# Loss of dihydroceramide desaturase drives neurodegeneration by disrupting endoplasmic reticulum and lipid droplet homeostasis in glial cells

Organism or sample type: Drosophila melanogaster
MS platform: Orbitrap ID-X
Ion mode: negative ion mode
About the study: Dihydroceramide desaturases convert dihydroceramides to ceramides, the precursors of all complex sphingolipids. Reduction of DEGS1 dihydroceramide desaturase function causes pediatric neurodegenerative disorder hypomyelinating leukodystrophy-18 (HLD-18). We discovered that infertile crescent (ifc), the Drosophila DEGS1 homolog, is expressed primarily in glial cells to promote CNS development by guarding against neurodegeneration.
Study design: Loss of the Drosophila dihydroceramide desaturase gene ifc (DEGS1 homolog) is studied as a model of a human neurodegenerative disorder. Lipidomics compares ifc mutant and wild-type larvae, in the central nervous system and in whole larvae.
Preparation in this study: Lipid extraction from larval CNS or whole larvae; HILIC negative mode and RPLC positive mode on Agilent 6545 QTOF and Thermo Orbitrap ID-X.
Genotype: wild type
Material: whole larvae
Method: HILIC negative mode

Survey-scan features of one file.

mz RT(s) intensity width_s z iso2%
129.019 497 6.4e4 6 - -
114.996 497 4.1e4 9 - -
116.025 497 1.9e4 33 - -
128.035 497 1.3e5 2 - -
173.009 497 7.5e4 7 1 -
103.040 497 3.5e4 28 - -
246.978 497 2.5e4 7 - -
74.994 497 2.3e4 6 - -
167.992 497 1.5e4 7 - -
90.971 498 4.8e4 4 - -
214.987 498 2.9e4 10 - -
86.975 498 2.5e4 4 - -
388.953 498 1.4e4 10 - -
366.982 498 1.3e4 4 - -
128.035 500 1.3e5 25 - -
96.960 500 4.6e4 2 - -
74.025 500 3.9e4 2 - -
191.027 500 2.3e4 9 - -
113.036 500 2.3e4 16 - -
87.009 500 6.4e4 4 - -
157.052 500 1.6e4 9 - -
175.025 501 7.4e4 8 - -
91.030 502 4.4e4 10 - -
96.960 502 4.4e4 3 - -
78.959 502 2.1e4 4 - -
96.960 504 4.4e4 4 - -
260.033 504 4.2e4 2 - -
744.087 504 1.9e4 7 1 6
94.981 505 1.8e5 2 - -
100.986 505 1.5e4 19 - -
86.975 506 4.1e4 28 - -
88.041 507 1.1e5 2 - -
134.047 507 2.1e4 21 - -
130.087 508 6.3e4 11 - -
112.986 508 1.6e4 13 - -
214.937 510 2.8e4 58 - -
119.025 511 3.1e4 7 - -
78.959 511 1.8e4 5 - -
178.051 511 1.0e5 5 - -
350.920 511 5.0e4 23 1 -
97.041 511 3.8e4 3 - -
91.022 513 9.6e4 7 - -
141.021 513 4.8e4 16 - -
78.959 513 1.8e4 6 - -
157.052 513 1.7e4 4 - -
96.960 514 3.7e4 8 - -
118.051 514 1.6e4 6 - -
178.051 515 1.0e5 6 - -
112.052 515 4.0e4 7 - -
103.040 515 2.9e4 2 - -
74.025 515 2.6e4 4 - -
100.986 515 1.5e4 5 - -
114.056 517 7.2e4 4 - -
260.033 518 2.5e4 2 - -
157.052 518 1.7e4 4 - -
74.025 519 2.1e4 4 - -
100.986 519 1.5e4 8 - -
97.041 520 3.5e4 4 - -
113.036 520 1.9e4 3 - -
118.051 520 1.4e4 2 - -
94.981 520 1.9e5 11 - -
112.052 520 4.1e4 10 - -
74.025 520 3.0e4 14 - -
103.040 520 2.9e4 4 - -
112.986 520 1.6e4 5 - -
78.959 520 1.5e4 5 - -
178.051 521 1.0e5 8 - -
196.939 521 3.9e4 49 - -
123.902 521 1.8e4 28 - -
173.009 522 6.5e4 13 1 -
114.056 523 7.1e4 2 - -
92.025 523 1.8e4 4 - -
101.024 523 1.5e4 8 - -
116.025 523 1.4e4 5 - -
91.022 524 8.2e4 4 - -
94.981 526 1.7e5 7 - -
97.041 529 3.1e4 5 - -
92.025 529 1.6e4 7 - -
129.019 530 4.8e4 11 - -
112.052 530 4.0e4 10 - -
135.045 530 3.7e4 4 - -
113.036 530 2.0e4 4 - -
101.024 530 1.5e4 6 - -
85.030 531 1.3e4 9 - -
98.025 531 2.8e4 6 - -
157.052 531 1.8e4 3 - -
92.025 531 1.6e4 5 - -
119.025 532 3.2e4 12 - -
93.001 532 2.8e4 11 - -
128.035 532 1.1e5 3 - -
178.051 532 9.5e4 9 - -
135.045 533 3.7e4 3 - -
112.986 533 1.6e4 11 - -
178.051 536 9.4e4 4 - -
157.052 536 1.9e4 6 - -
112.986 536 1.5e4 3 - -
96.960 538 3.9e4 6 - -
132.020 538 1.5e4 20 - -
103.040 539 3.0e4 13 - -
119.025 539 3.2e4 7 - -
92.025 539 1.8e4 6 - -
94.981 540 1.9e5 9 - -
90.010 540 4.0e4 53 - -
135.045 540 3.9e4 8 - -
180.067 541 4.1e4 2 1 -
134.047 541 1.9e4 18 1 -
260.033 541 1.6e4 4 - -
100.986 541 1.6e4 17 - -
101.024 541 1.4e4 10 - -
130.041 541 1.4e4 6 - -
462.067 541 1.5e5 7 1 2
230.530 541 1.3e5 8 2 -
178.051 541 1.0e5 9 - -
141.021 541 4.9e4 16 - -
116.072 541 2.3e4 24 - -
157.052 541 1.7e4 4 - -
112.986 541 1.7e4 10 - -
91.030 542 4.3e4 39 - -
112.052 542 4.2e4 9 - -
119.025 542 3.6e4 7 - -
74.025 542 3.2e4 11 1 -
103.040 542 3.1e4 2 - -
113.036 542 2.2e4 28 - -
166.054 542 1.5e4 107 - -
128.035 543 1.2e5 16 - -
91.022 543 1.1e5 11 - -
92.025 543 1.9e4 2 - -
118.051 543 1.6e4 79 - -
308.154 543 1.4e4 12 - -
130.087 543 6.2e4 123 - -
135.045 543 3.9e4 8 - -
96.960 543 3.4e4 3 - -
121.041 543 2.2e4 33 - -
82.030 543 1.7e4 16 - -
87.009 543 1.4e4 8 - -
74.025 544 2.9e4 4 1 -
92.025 544 1.9e4 6 - -
116.025 544 1.7e4 34 - -
307.151 545 1.4e5 11 - -
88.041 546 9.9e4 3 - -
119.025 547 3.2e4 4 - -
94.981 548 1.9e5 12 - -
103.040 548 3.4e4 11 - -
135.945 548 2.2e4 38 - -
87.009 548 1.3e4 33 - -
91.022 549 9.5e4 3 - -
112.052 549 3.9e4 8 - -
119.025 549 3.2e4 5 - -
112.986 549 1.7e4 8 - -
133.014 549 2.5e4 4 - -
92.025 554 1.6e4 6 - -
88.041 555 8.9e4 3 - -
82.030 556 1.6e4 3 - -
178.051 556 9.9e4 7 - -
91.030 556 3.9e4 8 - -
121.041 556 2.1e4 7 - -
180.067 556 1.9e4 34 - -
141.021 557 4.6e4 6 - -
112.052 557 4.0e4 11 - -
196.939 557 3.6e4 36 - -
119.025 557 3.1e4 7 - -
148.040 557 1.7e4 122 - -
128.035 559 1.1e5 3 - -
91.030 560 3.8e4 3 - -
119.025 560 3.2e4 2 - -
93.001 560 2.6e4 9 - -
157.052 560 1.7e4 3 - -
92.025 561 1.9e4 9 - -
103.040 563 3.1e4 9 - -
90.010 563 3.4e4 17 - -
119.025 563 3.3e4 12 - -
94.981 565 1.7e5 4 - -
91.030 565 3.8e4 6 - -
119.025 565 3.3e4 6 - -
121.029 565 1.3e4 83 - -
135.045 565 3.7e4 4 - -
92.025 566 1.7e4 3 - -
116.929 566 1.7e4 20 - -
121.041 567 2.2e4 8 - -
133.014 568 2.4e4 3 - -
94.981 569 1.8e5 15 - -
83.025 569 3.7e4 4 - -
121.041 569 1.8e4 5 - -
141.021 570 4.0e4 5 - -
135.045 570 3.9e4 8 - -
90.010 570 3.3e4 3 - -
113.036 570 2.2e4 6 - -
112.986 570 1.6e4 16 - -
89.025 571 6.3e4 3 - -
114.056 571 6.1e4 3 - -
100.986 571 1.6e4 10 - -
94.981 572 1.8e5 5 - -
112.052 573 4.0e4 15 - -
94.981 573 1.8e5 2 - -
96.960 573 4.1e4 53 - -
91.030 573 4.0e4 7 - -
83.025 574 3.7e4 4 - -
93.001 574 2.8e4 6 - -
134.048 575 1.6e4 3 - -
135.045 576 4.1e4 6 - -
